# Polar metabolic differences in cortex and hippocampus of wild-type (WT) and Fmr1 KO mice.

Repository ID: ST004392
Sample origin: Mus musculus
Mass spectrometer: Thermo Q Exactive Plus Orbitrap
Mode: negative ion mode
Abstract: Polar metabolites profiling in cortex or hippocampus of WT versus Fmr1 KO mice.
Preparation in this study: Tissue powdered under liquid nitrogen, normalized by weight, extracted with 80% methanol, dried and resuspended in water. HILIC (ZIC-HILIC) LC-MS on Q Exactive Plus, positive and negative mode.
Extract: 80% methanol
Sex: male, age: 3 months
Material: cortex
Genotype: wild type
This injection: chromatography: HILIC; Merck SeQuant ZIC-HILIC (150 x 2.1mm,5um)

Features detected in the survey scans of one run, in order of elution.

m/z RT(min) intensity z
279.232 8.69 5.3e4 -
616.155 8.69 5.2e4 -
615.159 8.69 6.3e4 -
309.076 8.71 3.0e5 1
160.006 8.71 1.2e5 -
401.015 8.71 8.5e4 -
589.093 8.71 7.9e4 -
254.078 8.73 2.5e5 1
321.037 8.73 2.3e5 -
358.058 8.73 1.9e5 -
73.028 8.73 1.3e5 -
80.964 8.73 1.2e5 -
264.109 8.73 1.1e5 -
289.069 8.73 6.7e4 -
391.033 8.74 1.1e5 -
453.074 8.74 1.0e5 -
303.033 8.74 8.5e4 -
304.061 8.74 7.1e4 -
431.122 8.74 6.3e4 1
397.129 8.74 6.1e4 -
382.100 8.76 2.5e5 -
328.059 8.76 1.9e5 -
434.089 8.76 1.6e5 -
339.063 8.76 1.5e5 -
76.519 8.76 1.2e5 -
103.052 8.76 1.0e5 -
423.030 8.76 1.0e5 -
393.048 8.76 6.6e4 -
357.063 8.76 5.4e4 -
614.158 8.76 2.1e5 -
293.043 8.76 1.4e5 -
490.094 8.76 7.1e4 -
356.060 8.76 3.7e4 -
273.092 8.78 2.0e5 1
613.161 8.78 1.0e5 -
306.062 8.80 2.9e5 -
307.114 8.80 1.6e5 -
147.051 8.80 1.5e5 -
228.098 8.80 1.1e5 -
305.904 8.80 9.8e4 -
